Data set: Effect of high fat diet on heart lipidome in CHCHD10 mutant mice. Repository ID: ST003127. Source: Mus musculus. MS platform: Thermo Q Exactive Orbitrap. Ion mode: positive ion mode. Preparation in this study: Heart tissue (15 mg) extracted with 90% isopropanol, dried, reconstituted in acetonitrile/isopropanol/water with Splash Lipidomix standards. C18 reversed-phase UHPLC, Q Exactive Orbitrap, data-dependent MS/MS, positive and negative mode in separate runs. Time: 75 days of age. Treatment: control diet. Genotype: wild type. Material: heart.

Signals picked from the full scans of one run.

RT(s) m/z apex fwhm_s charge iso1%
5 281.1966 9.6e6 5 1 15
111 348.0698 2.9e7 5 1 11
111 357.2490 9.4e6 8 1 18
111 349.0538 7.9e6 7 1 13
112 258.1097 7.1e6 5 1 9
114 296.0655 8.5e6 5 1 9
118 348.9296 6.4e6 6 1 5
119 291.0694 7.0e6 7 1 11
120 307.0433 3.9e7 10 1 10
120 263.1457 2.0e7 8 1 10
198 376.2584 2.6e8 9 1 23
198 477.3788 1.7e8 11 1 31
198 393.2848 1.4e8 9 1 23
198 463.3630 5.5e7 9 1 27
198 436.3159 2.7e7 11 1 27
198 421.3161 1.6e7 8 1 22
198 449.3475 6.3e6 9 1 31
239 430.2732 7.2e7 10 1 32
298 416.3360 8.1e6 14 1 28
300 494.3230 6.9e6 8 1 24
301 568.3386 4.7e8 7 1 33
301 590.3202 3.0e7 7 1 34
301 606.2942 1.4e7 7 1 32
301 1135.6695 1.0e7 6 1 71
312 448.3409 9.4e6 7 1 28
314 544.3384 3.2e8 7 1 31
314 526.2916 1.0e8 8 1 30
314 566.3202 1.7e7 8 1 32
314 548.2732 1.1e7 9 1 27
314 582.2939 8.6e6 8 1 34
315 494.3228 3.3e7 12 1 27
316 442.3515 2.1e7 13 1 26
321 520.3388 2.7e8 8 1 29
322 542.3204 1.9e7 8 1 28
322 558.2942 8.3e6 8 1 28
323 570.3540 4.4e7 7 1 35
326 502.2916 2.6e7 8 1 27
333 478.2918 6.9e6 8 - -
334 520.3389 3.0e8 7 1 29
334 542.3204 3.0e7 7 1 29
334 558.2943 1.0e7 7 1 30
341 546.3545 2.7e7 8 1 31
342 570.3544 5.7e7 8 1 34
343 478.2920 9.9e6 8 1 25
347 424.3412 6.7e6 8 1 28
352 400.3414 1.2e7 8 1 26
353 528.3078 1.4e7 8 1 31
356 496.3391 7.2e7 7 1 27
356 518.3211 6.5e6 7 1 27
361 426.3569 1.5e7 8 1 29
361 572.3702 9.2e6 8 1 32
366 522.3544 2.9e8 8 1 29
366 544.3363 2.4e7 6 1 29
366 560.3101 8.0e6 6 1 31
368 1017.6850 2.9e7 6 1 55
368 1039.6668 8.9e6 6 1 52
370 496.3388 1.7e9 8 1 28
370 991.6693 1.4e8 7 1 53
370 1013.6513 3.3e7 7 1 60
372 518.3205 6.9e7 10 1 26
372 534.2942 2.0e7 10 1 27
375 1024.7292 2.0e7 7 1 52
375 1046.7112 7.3e6 7 1 60
377 529.3981 4.9e8 8 1 29
377 528.3921 3.1e7 8 - -
377 1057.7888 1.2e7 6 1 55
377 487.3516 7.7e6 8 - -
379 551.3800 3.1e7 9 1 28
379 1050.7450 1.7e7 7 1 55
379 567.3539 1.0e7 9 1 30
379 548.3700 8.1e6 8 1 30
380 522.3548 3.4e8 9 1 30
381 544.3362 2.4e7 9 1 30
381 560.3101 7.9e6 9 1 34
383 454.2920 3.1e7 8 1 24
390 487.3516 7.3e7 8 1 25
390 509.3336 1.2e7 8 1 24
393 480.3086 4.1e7 8 1 24
393 548.3701 8.2e6 8 1 33
393 502.2894 6.5e6 8 1 25
395 480.3439 7.1e7 8 1 27
397 583.3232 1.2e7 9 1 31
397 601.3337 7.9e6 8 1 29
401 675.2601 7.0e6 9 1 36
402 654.3308 6.1e7 7 1 36
402 637.3044 5.2e7 7 1 36
402 682.3621 3.8e7 9 1 38
402 738.4243 9.7e6 7 1 42
402 352.3203 9.2e6 8 1 22
402 659.2858 7.3e6 8 1 36
405 482.3602 8.2e6 8 1 27
407 510.3550 1.2e7 8 1 28
414 438.2978 1.8e7 8 1 24
420 428.3734 7.5e6 9 1 28
424 464.3135 9.1e6 9 1 25
427 298.3466 6.4e6 11 1 22
430 524.3712 1.6e7 10 1 29
448 1047.7322 1.0e8 6 1 59
449 524.3704 1.4e9 9 1 30
449 546.3517 7.8e7 13 1 28
449 1069.7140 3.4e7 8 1 61
449 562.3256 2.2e7 13 1 30
453 550.3854 1.2e7 8 1 37
466 740.5503 6.9e6 8 1 42
467 482.3235 1.1e8 9 1 26
468 504.3052 2.0e7 11 1 25
468 963.6391 1.2e7 8 1 56
474 696.5248 9.2e6 8 1 41
484 652.4995 1.0e7 9 1 38
494 608.4731 9.0e6 9 1 35
497 538.3865 6.3e6 11 1 32
500 431.3837 2.1e7 10 1 27
500 408.3078 1.8e7 8 1 23
500 424.2818 6.9e6 10 1 23
502 885.3663 9.7e6 8 1 55
502 902.3932 8.2e6 8 1 57
504 564.4465 7.6e6 8 1 31
509 466.3291 8.8e6 10 1 27
524 431.3839 9.3e6 12 1 26
525 408.3080 1.6e7 7 1 23
747 338.3408 1.2e8 10 1 24
747 675.6746 5.1e7 10 1 50
759 828.5521 6.8e6 23 1 53
781 878.5674 1.0e7 12 1 58
794 804.5519 8.5e6 14 1 50
811 778.5365 1.3e7 12 1 48
819 854.5668 2.7e7 12 1 55
819 780.5512 1.3e7 13 1 47
824 804.5513 5.4e7 17 1 51
849 754.5356 1.2e7 13 1 45
850 701.5566 2.0e7 12 1 46
852 854.5538 1.2e7 16 - -
853 852.5474 7.5e7 16 - -
853 868.5219 1.8e7 16 - -
855 830.5664 1.6e9 14 1 54
856 853.5509 4.1e7 16 - -
856 869.5248 1.1e7 16 1 34
862 599.5015 1.2e7 13 1 45
863 876.5563 1.4e7 12 1 50
863 859.5294 6.9e6 12 1 57
864 780.5510 7.3e7 15 1 49
864 881.5117 8.0e6 12 1 54
871 902.5720 2.1e7 13 1 52
871 625.5171 1.6e7 12 1 45
871 885.5457 8.7e6 12 1 51
872 907.5274 1.2e7 13 1 50
874 804.5510 3.4e7 12 1 52
874 762.5047 2.4e7 13 1 50
875 730.5357 3.4e7 13 1 46
876 880.5820 6.3e6 12 1 52
883 429.3714 7.7e6 11 1 32
887 792.5515 2.2e7 13 1 48
889 856.5818 3.1e7 13 1 54
891 756.5515 1.0e8 23 1 47
894 806.5670 7.2e8 14 1 50
894 828.5482 4.3e7 14 1 54
894 844.5224 1.0e7 14 1 59
896 878.5716 8.7e6 14 1 54
896 601.5174 8.4e6 14 1 47
902 832.5815 8.7e7 13 1 53
903 818.5661 1.3e7 15 1 47
904 788.5203 1.4e8 13 1 51
904 780.5517 5.1e7 13 1 48
905 810.5009 2.3e7 13 1 51
908 689.5573 1.3e7 12 1 43
916 738.5054 9.4e6 12 1 48
920 804.5487 3.7e7 15 1 48
920 814.5719 8.7e6 14 1 56
920 820.5224 8.5e6 15 1 46
922 782.5675 5.8e8 13 1 49
922 570.5459 1.7e7 13 1 40
922 847.6010 1.0e7 13 1 49
924 852.5562 7.3e6 14 1 50
927 768.5524 1.4e7 13 1 45
931 575.5021 2.0e7 12 1 40
931 764.5422 1.4e7 12 1 47
931 769.4979 9.1e6 13 1 48
933 719.5681 1.1e7 12 1 44
934 531.4068 1.3e7 21 1 33
943 794.5669 1.1e7 18 1 51
945 764.5201 3.0e7 12 1 49
945 777.5347 6.8e6 13 - -
946 755.5545 3.2e7 14 - -
946 858.5979 2.6e7 12 1 54
947 756.5532 6.2e7 14 1 43
950 854.5639 1.8e7 8 1 53
952 744.5514 1.7e7 12 1 49
952 790.5373 8.6e6 12 1 44
954 828.5487 6.0e7 29 1 49
954 844.5241 1.2e7 10 1 53
960 807.4910 2.0e7 15 - -
961 806.5676 6.0e9 15 1 52
963 570.5460 3.5e7 10 1 41
963 806.4444 7.3e6 15 - -
963 742.5610 6.2e6 11 1 58
965 806.4894 4.0e7 15 - -
965 806.5049 3.5e7 15 1 41
965 759.5867 1.8e7 11 1 40
967 770.5668 9.4e6 17 1 54
969 832.5822 8.1e8 13 1 53
970 740.5204 1.8e7 12 - -
970 928.5892 1.5e7 12 1 63
970 651.5334 1.2e7 10 1 46
974 854.5638 1.9e7 13 1 51
976 772.5259 2.9e7 12 1 52
981 706.5363 1.6e8 12 1 43
981 725.5549 4.0e7 9 1 42
981 741.5264 9.1e6 20 1 39
985 703.5735 9.0e8 10 1 44
987 858.5980 4.0e7 10 1 57
988 858.5245 1.4e7 10 1 61
990 836.5411 3.2e8 13 1 54
990 738.6452 2.4e8 11 1 47
990 651.5332 7.2e6 14 1 43
991 732.5522 3.0e8 13 1 46
991 737.6393 1.1e7 13 - -
993 804.5491 2.7e7 10 1 52
995 735.5602 6.5e6 11 - -
996 782.5678 4.4e9 14 1 49
1003 627.5332 2.7e8 11 1 46
1003 887.5620 1.3e8 13 1 56
1003 729.5888 5.5e7 13 1 46
1004 808.5825 1.9e9 13 1 51
1004 904.5884 3.0e8 13 1 50
1004 820.5819 1.5e7 13 1 47
1004 909.5437 7.5e6 13 1 58
1005 930.6034 6.7e6 13 1 56
1006 764.5209 1.1e9 10 1 48
1006 623.5027 1.5e7 10 1 52
1008 834.5979 9.2e7 10 1 50
1008 786.5018 8.3e6 10 1 49
1012 649.5178 1.1e7 10 1 43
1012 812.5160 8.7e6 8 1 45
1013 790.5367 8.5e8 11 1 51
1016 790.5719 9.2e8 13 1 52
1019 758.5682 4.3e9 13 1 47
1019 780.5504 1.7e7 22 1 56
1021 603.5337 3.9e7 11 1 44
1021 880.5896 2.9e7 11 1 54
1022 812.5421 5.8e7 13 1 57
1022 863.5630 1.7e7 11 1 54
1023 577.5180 1.2e8 13 1 44
1023 766.5574 5.7e7 11 1 44
1023 749.5323 2.3e7 13 1 52
1024 816.5875 1.0e8 13 1 51
1026 784.5832 1.9e9 14 1 49
1026 820.5825 8.2e7 11 1 54
1026 838.5565 1.7e7 13 1 70
1028 816.5522 9.9e6 13 1 51
1034 705.5890 6.9e7 10 1 44
1035 796.5812 1.4e7 10 1 55
1036 762.5030 7.3e6 9 1 53
1037 792.5881 5.6e8 12 1 52
1038 740.5211 2.0e8 10 1 46
1039 788.5460 1.7e7 13 1 47
1039 830.5655 1.4e7 14 1 49
1040 818.6030 9.1e7 10 1 54
1040 720.5523 3.4e7 12 1 45
1042 808.5830 1.5e9 12 1 51
1042 860.6144 1.4e7 15 1 55
1043 766.5370 4.0e8 10 1 49
1043 625.5183 6.9e6 10 1 37
1045 753.6121 4.0e8 12 1 44
1046 752.6057 2.8e7 10 - -
1046 787.5924 2.4e7 13 1 14
1046 717.5891 2.2e7 12 1 50
1047 834.5983 1.8e8 23 1 54
1047 792.5536 2.3e7 14 1 50
1049 906.6045 3.0e7 10 1 45
1049 629.5491 2.8e7 12 1 50
1049 889.5781 1.4e7 9 1 51
1050 766.5724 5.6e8 12 1 49
1050 746.5683 5.4e7 14 1 45
1052 603.5338 1.6e7 12 1 47
1053 804.5875 1.2e7 12 1 52
1054 796.5827 1.4e8 10 1 51
1058 716.5213 9.0e7 11 1 43
1058 822.5983 2.3e7 11 1 53
1058 692.5579 9.9e6 10 1 35
1059 743.6052 1.2e7 10 1 59
1060 770.5078 2.0e7 15 1 53
1061 748.5264 1.3e9 10 1 48
1061 607.5075 9.3e6 9 1 47
1062 838.5571 5.2e7 13 1 51
1062 778.5355 2.8e7 9 1 51
1063 742.5375 9.5e7 11 1 46
1065 814.5573 1.9e7 13 1 44
1067 774.5413 5.3e8 11 1 49
1067 718.5728 1.2e7 13 1 43
1068 768.5883 1.7e8 9 1 49
1068 796.5244 1.5e7 8 1 45
1069 742.5728 1.6e8 8 1 46
1069 804.5874 1.5e7 8 1 41
1070 794.6036 1.7e8 8 1 50
1070 772.5834 6.8e7 9 1 47
1070 798.5989 1.2e7 11 1 54
1072 820.6202 7.5e6 13 1 55
1073 810.5990 2.6e8 14 1 50
1073 860.6138 4.6e7 13 1 53
1076 834.5991 6.6e9 13 1 54
1078 857.5833 1.9e7 20 - -
1078 835.4951 8.4e6 14 - -
1078 906.6045 8.3e6 11 1 49
1078 834.4692 6.4e6 13 1 58
1080 766.5366 1.6e8 11 1 53
1080 629.5480 9.3e6 10 1 46
1081 536.1644 1.3e7 10 1 45
1083 711.5649 8.6e7 10 1 44
1083 856.5803 3.3e7 20 - -
1083 777.5609 8.4e6 11 - -
1084 792.5524 1.8e8 9 1 50
1084 550.6272 6.9e6 11 1 46
1088 792.5884 1.5e8 9 1 52
1088 744.5885 7.1e7 9 1 46
1089 770.6033 2.5e7 9 1 48
1089 746.5084 7.9e6 7 1 49
1089 769.5512 6.5e6 15 1 25
1090 724.5265 2.4e8 10 1 45
1090 754.5365 1.2e7 9 1 51
1091 756.5498 1.4e7 9 1 49
1091 822.5984 1.3e7 10 1 54
1091 818.6035 1.1e7 17 1 55
1092 734.5682 1.8e9 10 1 46
1092 840.5727 2.7e7 10 1 50
1094 750.5419 2.1e8 10 1 47
1096 782.5653 2.3e7 15 1 47
1097 760.5835 4.4e9 13 1 48
1098 731.6049 2.5e8 11 1 47
1098 513.5363 7.6e7 11 1 35
1099 531.5468 4.0e7 11 1 35
1099 776.5567 2.5e7 10 1 58
1099 760.4910 1.0e7 13 - -
1104 810.5988 5.0e9 11 1 51
1104 832.5802 1.9e7 10 1 54
1107 836.6135 6.9e8 11 1 52
1108 768.5518 1.6e7 14 - -
1108 763.5453 8.8e6 11 - -
1109 818.5669 2.6e7 9 1 45
1111 783.6370 6.2e6 9 1 55
1112 792.5522 2.8e9 11 1 50
1112 757.6204 1.6e8 10 1 51
1112 651.5335 3.9e7 10 1 48
1112 700.5261 2.7e7 11 1 50
1112 762.5422 1.8e7 9 - -
1112 752.5575 1.6e7 10 1 49
1113 814.5330 1.7e7 14 1 56
1113 893.6711 6.3e6 10 1 57
1115 790.5575 3.8e7 11 1 47
1115 726.5423 1.9e7 10 1 47
1117 818.6034 6.1e7 10 1 53
1117 794.6024 4.4e7 14 1 57
1117 605.5491 9.2e6 11 1 50
1120 786.5995 4.4e9 13 1 49
1121 748.5814 8.0e6 11 1 48
1122 848.6142 8.3e7 10 1 53
1125 750.5420 1.4e8 9 1 48
1125 808.5801 3.3e7 14 1 51
1129 776.5571 2.7e7 11 1 55
1129 682.5389 9.7e6 9 1 46
1130 718.5366 5.5e7 10 1 42
1130 824.6139 1.7e7 9 1 58
1131 862.6294 1.5e8 9 1 57
1132 768.4936 6.6e6 11 - -
1133 796.6189 4.3e7 11 1 53
1133 820.6195 4.3e7 13 1 59
1133 790.5311 1.9e7 16 1 47
1135 768.5524 1.9e9 10 1 49
1135 627.5335 3.2e7 10 1 47
1136 836.6143 1.8e9 11 1 54
1137 794.5674 1.0e8 10 1 47
1137 733.6205 1.7e7 11 1 52
1139 748.5835 2.4e7 10 1 49
1139 790.6097 1.0e7 9 1 44
1140 812.6145 1.1e9 10 1 51
1140 718.5729 6.9e7 10 1 50
1143 774.5989 1.2e8 13 1 50
1143 858.5956 8.9e6 16 1 50
1144 744.5883 1.7e8 10 1 43
1144 794.6042 4.7e7 10 1 51
1145 745.6206 8.5e7 10 1 47
1146 824.6140 1.0e8 10 1 54
1147 792.6259 1.1e7 10 1 59
1147 766.5347 1.1e7 9 1 43
1148 850.6291 1.5e7 9 1 52
1150 744.5529 3.4e8 10 1 45
1150 603.5342 9.2e6 9 1 37
1151 520.5080 4.5e7 10 1 38
1151 538.5186 3.0e7 10 1 39
1151 802.5728 1.7e7 9 1 54
1152 720.5888 1.2e8 12 1 46
1152 806.5675 3.1e7 10 1 55
1152 782.5671 1.1e7 16 1 51
1153 776.5574 8.5e8 10 1 50
1153 752.5573 9.7e7 10 1 48
1154 746.6041 2.0e8 12 1 45
1154 771.6364 3.9e7 10 1 51
1154 658.5392 1.1e7 9 1 42
1155 798.5388 2.1e7 13 1 51
1156 888.6459 6.5e6 9 1 58
1159 796.6190 3.3e7 12 1 51
